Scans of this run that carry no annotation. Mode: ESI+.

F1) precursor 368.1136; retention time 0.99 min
TALL: [84.9598; 281.0809; 299.0918; 309.0753; 327.0864]
MEDIUM: [207.1128; 253.0854; 317.1018; 345.0976]
SHORT: [86.0147; 121.0940; 136.1132; 140.0681; 179.1180; 187.0389; 205.0498; 230.0701; 263.0710; 271.0961; 291.0647; 312.9481]

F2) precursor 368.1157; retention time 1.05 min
TALL: [84.9598; 281.0814; 299.0921; 309.0756; 327.0882]
MEDIUM: [179.1179; 207.1128; 253.0859; 291.0664; 345.0962]
SHORT: [102.9704; 136.1124; 197.1292; 210.1844; 225.1250; 263.0700; 271.0977; 283.0742; 301.0837; 317.1032; 332.7086; 345.0684]

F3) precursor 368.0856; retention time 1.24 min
TALL: [283.0741; 299.0638; 301.0840; 309.0762; 327.0589; 345.0727]
MEDIUM: [84.9598; 207.1137; 281.0824; 297.0533; 299.0938]
SHORT: [179.1176; 185.0008; 211.0165; 243.0055; 253.0863; 257.0219; 263.0706; 281.0567; 291.0645; 317.0795; 368.0887]

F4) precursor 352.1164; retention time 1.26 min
TALL: [84.9598; 301.1068; 329.1020]
MEDIUM: [283.0958; 311.0907; 319.1177; 347.1125]
SHORT: [102.9702; 152.1232; 183.0410; 224.8201; 241.9836; 265.0867; 352.1166]

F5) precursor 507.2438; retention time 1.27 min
TALL: [265.1158]
MEDIUM: [180.0264; 182.0425; 249.1209; 281.1102]
SHORT: [99.8920; 110.9048; 163.0477; 235.1061; 263.1006; 299.0681]

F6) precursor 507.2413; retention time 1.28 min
TALL: [265.1158]
MEDIUM: [180.0266; 182.0421; 249.1203; 281.1104]
SHORT: [163.0479; 263.0994; 299.0673; 347.7911; 431.8252]

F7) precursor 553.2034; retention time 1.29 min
TALL: [309.0754; 329.1014; 507.1888; 525.1983]
MEDIUM: [84.9599; 281.0834; 283.0728; 299.0675; 299.0977; 301.0831; 301.1077; 311.0903; 327.0592; 327.0873; 345.0694]
SHORT: [207.1125; 253.0847; 281.0568; 283.0992; 317.1045; 344.0663; 489.1866]

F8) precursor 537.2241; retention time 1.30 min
TALL: [301.1068; 329.1018]
MEDIUM: [84.9597; 283.0964; 311.0904; 347.1124]
SHORT: [175.8570; 251.1379; 265.0877; 265.1150; 295.1274; 301.1409; 311.1210; 317.2021; 319.1171; 352.1178; 390.6606]

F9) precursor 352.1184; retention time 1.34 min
TALL: [84.9598; 301.1070; 329.1019]
MEDIUM: [283.0960; 311.0905; 319.1177; 347.1124]
SHORT: [102.9702; 127.1105; 181.8912; 226.0290; 265.0847; 352.1170]

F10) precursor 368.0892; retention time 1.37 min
TALL: [283.0736; 299.0665; 301.0841; 327.0621; 345.0737]
MEDIUM: [281.0577; 297.0533]
SHORT: [84.9598; 86.0964; 140.0682; 185.0005; 203.0111; 211.0165; 240.9904; 257.0222; 259.0009; 271.0007; 283.0386; 299.0329; 309.0783; 317.0773; 368.0884]

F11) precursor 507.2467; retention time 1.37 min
TALL: [265.1157; 281.1096]
MEDIUM: [180.0260; 182.0426; 249.1208; 263.1011]
SHORT: [163.0477; 235.1052; 280.1275; 281.0632; 299.0678]

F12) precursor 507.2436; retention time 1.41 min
TALL: [265.1155; 281.1098]
MEDIUM: [182.0422; 249.1214]
SHORT: [81.0871; 123.1612; 163.0475; 180.0265; 235.1040; 263.0996; 280.1266; 281.0422; 281.1392; 299.0685; 300.0700]

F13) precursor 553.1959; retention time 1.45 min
TALL: [299.0635; 345.0701; 507.1886; 525.1978]
MEDIUM: [281.0829; 283.0725; 299.0932; 301.0837; 301.1090; 309.0760; 327.0609; 327.0881; 329.1017]
SHORT: [84.9597; 207.1115; 209.1288; 253.0864; 265.1154; 281.0568; 311.0922; 317.1048; 327.1246]

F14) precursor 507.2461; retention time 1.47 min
TALL: [265.1156; 281.1099]
MEDIUM: [182.0417; 249.1209]
SHORT: [163.0477; 180.0266; 198.0365; 235.1048; 263.1008; 267.7827; 280.1255]

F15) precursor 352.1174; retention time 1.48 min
TALL: [84.9597; 301.1067; 329.1016]
MEDIUM: [283.0962; 311.0907; 319.1175; 347.1121]
SHORT: [102.9701; 214.0732; 227.1364; 265.0853; 303.1188; 309.8276; 309.9769; 352.1164]

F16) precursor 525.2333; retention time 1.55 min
TALL: [299.0995]
MEDIUM: [249.1209; 265.1167]
SHORT: [182.0424; 232.0116]

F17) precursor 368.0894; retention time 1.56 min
TALL: [283.0733; 299.0663; 301.0838; 327.0611; 345.0729]
MEDIUM: [297.0532]
SHORT: [84.9596; 86.0965; 140.0681; 185.0014; 209.1283; 211.0163; 240.9908; 257.0214; 259.0006; 281.0570; 281.0817; 283.0379; 299.0326; 309.0768; 317.0763; 368.0899]

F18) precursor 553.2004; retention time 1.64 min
TALL: [299.0619; 327.0920; 345.0745; 507.1889; 525.1982]
MEDIUM: [84.9596; 265.1155; 281.0813; 283.0696; 283.0977; 299.0920; 301.0781; 301.1091; 309.0747; 311.1215; 317.1032; 329.1029]
SHORT: [263.0466; 281.0558; 311.0894; 329.3227; 528.5429]

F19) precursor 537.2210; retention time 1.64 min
TALL: [301.1068; 311.0901; 329.1016]
MEDIUM: [84.9597; 251.1367; 265.1156; 283.0957; 295.1254; 319.1173; 347.1112]
SHORT: [102.9702; 180.8732; 187.9550; 230.1680; 265.0887; 376.6505; 417.0220]

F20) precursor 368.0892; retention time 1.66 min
TALL: [283.0736; 299.0671; 301.0840; 327.0611; 345.0732]
MEDIUM: [281.0578; 297.0532; 309.0771]
SHORT: [84.9597; 86.0964; 140.0687; 157.9898; 185.0009; 203.0110; 211.0156; 240.9904; 243.0063; 257.0213; 259.0013; 270.9992; 317.0762; 368.0877]

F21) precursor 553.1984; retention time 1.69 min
TALL: [299.0620; 327.0931; 345.0693; 507.1882; 525.1998]
MEDIUM: [84.9597; 281.0808; 283.0725; 297.0527; 299.0923; 301.0789; 301.1116; 309.0754; 317.1014; 327.0583; 329.0995]
SHORT: [185.0023; 253.9040; 265.1170; 281.0544; 311.1223; 519.6918]

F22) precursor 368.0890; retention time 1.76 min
TALL: [283.0738; 299.0668; 301.0840; 327.0622; 345.0737]
MEDIUM: [297.0525]
SHORT: [86.0964; 140.0686; 185.0005; 209.1281; 211.0155; 240.9902; 243.0056; 257.0220; 259.0013; 271.0005; 281.0544; 281.0823; 299.0337; 309.0775; 317.0767; 368.0889]

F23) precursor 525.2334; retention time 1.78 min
TALL: [265.1158; 299.0998]
MEDIUM: [182.0416; 249.1202]
SHORT: [257.1194; 283.1031; 379.4272; 380.1015; 405.0333; 412.9983]

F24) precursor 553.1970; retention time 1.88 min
TALL: [299.0626; 327.0629; 345.0712; 507.1890; 525.1982]
MEDIUM: [84.9596; 265.1159; 281.0818; 283.0728; 297.0523; 299.0932; 301.0802; 309.0756; 327.0913; 329.1018]
SHORT: [227.1393; 253.0869; 291.0652; 301.1138; 311.1213; 317.0764; 489.1834]

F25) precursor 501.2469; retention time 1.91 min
TALL: [265.1158]
MEDIUM: [182.0421; 241.0968; 261.1232]
SHORT: [86.0600; 91.0541; 120.0807; 159.0270; 163.0482; 164.0313; 170.0957; 187.1221; 215.1177; 227.1379; 259.1155; 465.8190]

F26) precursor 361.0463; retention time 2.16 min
TALL: [333.0527]
MEDIUM: [202.0308; 315.0399; 317.0580; 361.0475]
SHORT: [146.0606; 157.9898; 168.9700; 176.0154; 182.9846; 185.9841; 228.0096; 232.0420; 240.9907; 241.0968; 246.0211; 255.0060; 269.0352; 278.0471; 297.0576; 298.1171; 356.0704]

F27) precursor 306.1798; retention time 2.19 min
TALL: [265.1157]
MEDIUM: [261.1232; 306.1784]
SHORT: [86.0600; 120.0807; 163.0476; 182.0420; 215.1180]

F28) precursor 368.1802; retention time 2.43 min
TALL: [128.0680; 368.1789]
MEDIUM: [263.1000]
SHORT: [86.0964; 87.0441; 102.0550; 114.0548; 124.0366; 133.0851; 136.0609; 140.0685; 154.0477; 164.0728; 181.1326; 194.0807; 197.1290; 239.1365; 257.0814; 267.1311; 348.3146; 350.1687]

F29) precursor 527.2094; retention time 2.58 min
TALL: [251.1001]
MEDIUM: [168.0269; 299.0999]
SHORT: [89.1106; 107.9832; 124.0368; 149.0326; 152.8788; 235.0487; 423.4016; 479.9623]

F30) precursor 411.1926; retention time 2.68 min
TALL: [411.1926]
MEDIUM: [197.1288; 282.1504]
SHORT: [153.0660; 195.1128; 198.1313; 199.1340; 241.1178; 379.0102; 394.2341]

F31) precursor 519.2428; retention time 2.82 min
TALL: [247.1055; 295.1263]
MEDIUM: [144.0650]
SHORT: [118.0862; 487.2138; 519.2397]

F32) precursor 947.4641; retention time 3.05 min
TALL: [477.2310; 493.2222]
MEDIUM: [263.0988]
SHORT: [222.1518; 237.1206; 475.2165]

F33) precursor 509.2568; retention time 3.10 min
TALL: [237.1208; 295.1262; 509.2604]
MEDIUM: [154.0466; 249.1215; 269.1465; 398.1366; 407.1935; 426.1860]
SHORT: [76.0199; 140.0362; 208.9733; 232.8407; 297.0544; 455.3591]

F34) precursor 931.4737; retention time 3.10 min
TALL: [477.2313]
MEDIUM: [154.0472; 237.1207; 263.0999]
SHORT: [265.1157; 348.1892; 375.1633; 376.1469; 393.1740; 394.1581]

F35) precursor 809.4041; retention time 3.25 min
TALL: [511.2154]
MEDIUM: [237.1214; 297.0841]
SHORT: [84.8661; 130.1653; 154.0474; 255.0252; 409.1473; 428.1427; 476.2511; 564.5018]

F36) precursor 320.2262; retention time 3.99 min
TALL: [86.0965; 146.1175; 149.1363]

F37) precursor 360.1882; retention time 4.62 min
TALL: [189.0993; 215.0791; 360.1885]
SHORT: [212.1342; 251.1012; 307.6819; 343.9394]

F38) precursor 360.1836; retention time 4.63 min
TALL: [189.0992; 215.0790]
MEDIUM: [149.0603]

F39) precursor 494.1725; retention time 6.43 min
TALL: [223.0637; 299.0613]
MEDIUM: [149.0450; 167.0560; 225.0424; 281.0501; 285.0101; 297.0821; 355.0714; 371.1006]
SHORT: [131.0297; 338.3168]

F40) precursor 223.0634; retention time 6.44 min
TALL: [164.0818; 223.0635]
MEDIUM: [122.9309; 158.9716]

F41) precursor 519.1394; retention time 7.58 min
TALL: [299.0614]
MEDIUM: [91.0574; 149.0450; 167.0555; 281.0516; 283.0311; 344.9769]
SHORT: [89.9955; 225.0430; 301.1213; 359.0282; 415.0376]

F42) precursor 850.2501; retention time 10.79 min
TALL: [91.0573; 285.0097; 299.0613; 355.0695; 359.0280]
MEDIUM: [149.0448; 167.0549; 223.0631; 225.0429; 281.0497; 371.1017; 429.0880]
SHORT: [227.0219; 239.0955; 263.9642; 268.9777; 297.0806; 303.0204; 342.9968; 373.0798; 394.6851; 805.7535]

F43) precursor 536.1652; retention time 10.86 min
TALL: [299.0614]
MEDIUM: [91.0573; 149.0448; 167.0553; 281.0499; 344.9765; 415.0357]
SHORT: [221.0845; 223.0632; 225.0430; 239.0950; 283.0302; 342.9958; 359.0280; 503.1061]

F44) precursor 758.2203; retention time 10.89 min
TALL: [299.0613]
MEDIUM: [91.0573; 149.0445; 167.0552; 225.0427; 239.0947; 281.0506; 285.0096; 344.9760; 355.0693; 359.0280; 415.0349; 429.0891]
SHORT: [221.0847; 227.0222; 268.9768; 283.0304; 341.0190; 342.9955; 373.0780; 418.9941; 503.1074]

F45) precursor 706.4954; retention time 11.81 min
TALL: [439.2034; 495.2650; 551.3286; 607.3897]
MEDIUM: [327.0785; 383.1406; 663.4540]
SHORT: [159.0763; 244.9433; 341.0366; 478.0091; 562.0884; 650.6062]

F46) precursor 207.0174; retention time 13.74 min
TALL: [115.9639]
MEDIUM: [133.9744; 184.0013]
SHORT: [84.9458; 98.9613; 116.9717; 138.9798; 142.9748; 148.0865; 149.0708; 156.9904; 165.1132; 165.9908; 166.0970; 190.0968; 207.0175]

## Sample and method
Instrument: Q Exactive
Sample: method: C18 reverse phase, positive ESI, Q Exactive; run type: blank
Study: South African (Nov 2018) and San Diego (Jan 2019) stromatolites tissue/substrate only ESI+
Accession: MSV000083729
